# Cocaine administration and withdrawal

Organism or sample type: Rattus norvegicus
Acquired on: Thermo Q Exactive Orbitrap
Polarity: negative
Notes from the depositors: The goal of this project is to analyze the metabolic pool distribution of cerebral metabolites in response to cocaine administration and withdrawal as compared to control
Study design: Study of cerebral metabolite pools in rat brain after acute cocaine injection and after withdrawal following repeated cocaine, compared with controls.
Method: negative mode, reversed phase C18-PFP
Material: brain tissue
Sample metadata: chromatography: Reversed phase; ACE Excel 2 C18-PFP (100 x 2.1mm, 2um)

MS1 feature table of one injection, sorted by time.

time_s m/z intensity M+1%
52 601.1 1.8e4 30
52 700.1 1.2e4 36
52 620.0 1.0e4 26
52 197.0 3.2e4 14
52 292.2 1.1e4 31
52 194.1 7.4e3 -
52 238.1 5.6e3 -
53 174.1 1.1e4 -
53 266.1 1.1e4 16
53 756.1 6.7e3 33
53 325.2 6.6e3 35
53 222.0 4.0e4 12
53 215.1 1.2e4 -
53 236.1 1.1e4 -
54 206.1 1.0e4 24
54 359.1 1.8e4 23
54 276.0 1.0e4 -
55 246.1 2.3e4 16
55 235.1 4.3e4 -
55 302.9 2.4e4 -
55 455.9 1.8e4 20
55 249.0 9.5e3 -
55 325.1 8.0e3 -
55 142.1 6.0e3 -
56 386.9 2.1e4 21
56 172.1 2.1e4 -
56 262.1 1.5e4 -
56 414.0 1.0e4 -
56 108.0 9.7e3 9
56 838.3 7.8e3 -
56 228.2 7.0e3 -
56 324.1 6.6e3 -
56 233.0 2.8e4 13
56 217.1 1.6e4 -
56 838.2 9.0e3 -
56 385.0 7.4e3 -
56 296.1 6.9e3 -
57 839.2 7.9e3 48
57 587.1 5.7e3 29
57 763.2 1.4e4 48
57 318.1 1.3e4 17
57 710.9 6.6e3 46
57 765.1 6.2e3 22
58 797.8 1.1e4 -
58 313.1 6.6e3 -
58 278.1 9.0e3 22
58 862.1 2.3e4 24
58 199.1 1.1e4 -
58 612.2 9.3e3 38
58 393.1 8.2e3 17
59 606.1 9.3e3 26
59 386.9 8.3e3 -
59 333.2 6.8e3 27
59 513.2 5.8e3 34
59 146.1 5.5e3 -
59 229.1 7.3e3 -
59 309.2 5.8e3 -
60 265.1 1.8e4 18
60 151.0 1.6e4 -
60 346.1 9.6e3 28
60 817.1 8.3e3 40
60 197.1 1.6e4 -
60 826.2 8.0e3 -
61 867.1 2.6e4 51
61 949.2 1.7e4 39
61 205.1 1.0e4 -
61 200.2 6.2e3 -
61 187.1 1.2e4 17
61 310.2 7.8e3 -
61 510.0 7.5e3 22
61 871.2 6.6e3 46
62 305.0 3.2e4 9
62 245.2 1.7e4 -
62 971.1 9.0e3 40
62 892.1 7.8e3 40
62 407.9 2.1e4 15
62 236.1 1.3e4 -
62 336.2 6.8e3 -
63 487.0 1.2e4 18
63 547.9 7.7e3 -
63 909.0 6.8e3 37
63 548.9 6.5e3 25
63 366.1 3.7e4 24
63 372.2 2.1e4 29
63 255.1 1.5e4 28
63 424.8 8.2e3 -
64 147.1 2.7e4 -
64 342.1 1.9e4 29
64 249.0 1.5e4 20
65 299.2 2.6e4 -
65 817.0 1.1e4 26
65 447.9 1.1e4 32
65 310.2 9.0e3 23
65 341.0 5.8e3 -
65 497.2 5.5e3 29
65 300.0 3.4e4 25
65 303.0 3.2e4 18
65 631.1 2.0e4 28
65 345.1 1.4e4 22
65 154.1 1.2e4 -
65 196.1 1.1e4 -
65 302.2 1.1e4 -
65 327.2 6.8e3 -
65 259.2 5.9e3 23
65 628.0 1.7e4 -
65 625.0 1.3e4 31
65 262.1 8.3e3 -
65 630.2 6.0e3 -
66 978.3 3.7e4 -
66 397.1 2.9e4 22
66 230.1 2.3e4 -
66 245.1 3.8e4 13
66 394.1 2.3e4 18
66 376.1 1.2e4 -
66 215.2 1.2e4 19
67 413.2 1.1e4 23
67 145.0 9.1e3 -
67 217.1 8.7e3 -
67 872.8 7.4e3 46
67 767.1 7.2e3 -
67 402.2 6.4e3 -
67 121.0 2.1e4 -
67 253.0 1.7e4 -
68 347.1 1.4e4 14
68 242.0 1.2e4 -
68 918.3 1.1e4 24
68 271.1 9.2e3 -
68 791.4 1.7e4 29
68 337.1 6.7e3 -
69 254.1 1.7e4 -
69 665.2 9.0e3 -
69 366.9 6.8e3 30
70 362.1 2.0e4 16
70 849.0 5.9e3 46
72 346.2 2.0e4 13
72 355.1 9.6e3 25
72 632.1 8.0e3 24
72 996.1 7.0e3 -
72 251.1 5.7e3 -
72 767.0 8.0e3 38
72 926.2 6.5e3 -
72 286.1 6.4e3 -
72 322.2 5.5e3 22
73 233.1 7.2e3 19
73 277.1 7.1e3 -
73 577.2 9.1e3 21
74 552.9 1.0e4 -
74 276.0 3.2e4 -
74 962.3 8.4e3 -
74 542.0 7.7e3 39
75 216.1 1.4e4 -
75 361.1 1.2e4 27
75 359.2 1.2e4 29
75 996.1 9.7e3 38
75 248.2 9.4e3 -
75 925.2 1.9e4 -
75 167.1 6.1e3 -
75 316.0 5.9e3 29
75 203.1 5.7e3 -
76 180.1 2.0e4 -
77 405.2 8.3e3 30
77 747.1 5.6e3 -
78 544.2 1.4e4 23
78 358.1 1.2e4 -
78 929.1 7.5e3 55
78 494.9 1.7e4 -
78 329.2 1.1e4 -
78 206.0 9.9e3 -
78 205.0 5.5e3 -
79 245.2 3.2e4 11
79 494.2 3.0e4 -
80 210.0 7.1e3 -
80 230.2 1.2e4 -
80 461.2 1.1e4 24
80 283.2 6.1e3 -
81 181.0 2.6e4 22
81 575.1 2.5e4 -
81 149.0 2.5e4 7
81 335.1 1.6e4 30
81 396.3 7.4e3 -
81 428.1 6.5e3 -
81 337.1 1.2e4 -
81 280.1 6.2e3 -
81 342.2 5.6e3 -
82 398.2 2.3e4 -
82 137.1 8.2e3 -
82 215.1 7.6e3 -
82 499.3 6.2e3 44
82 304.1 5.7e3 26
82 656.3 3.0e4 -
82 273.1 1.2e4 -
82 491.2 6.2e3 -
83 385.2 2.4e4 28
83 370.2 2.0e4 21
83 473.0 8.4e3 -
83 364.2 5.9e3 22
83 329.1 3.4e4 -
83 841.2 1.3e4 -
83 515.0 8.6e3 37
83 760.4 7.1e3 -
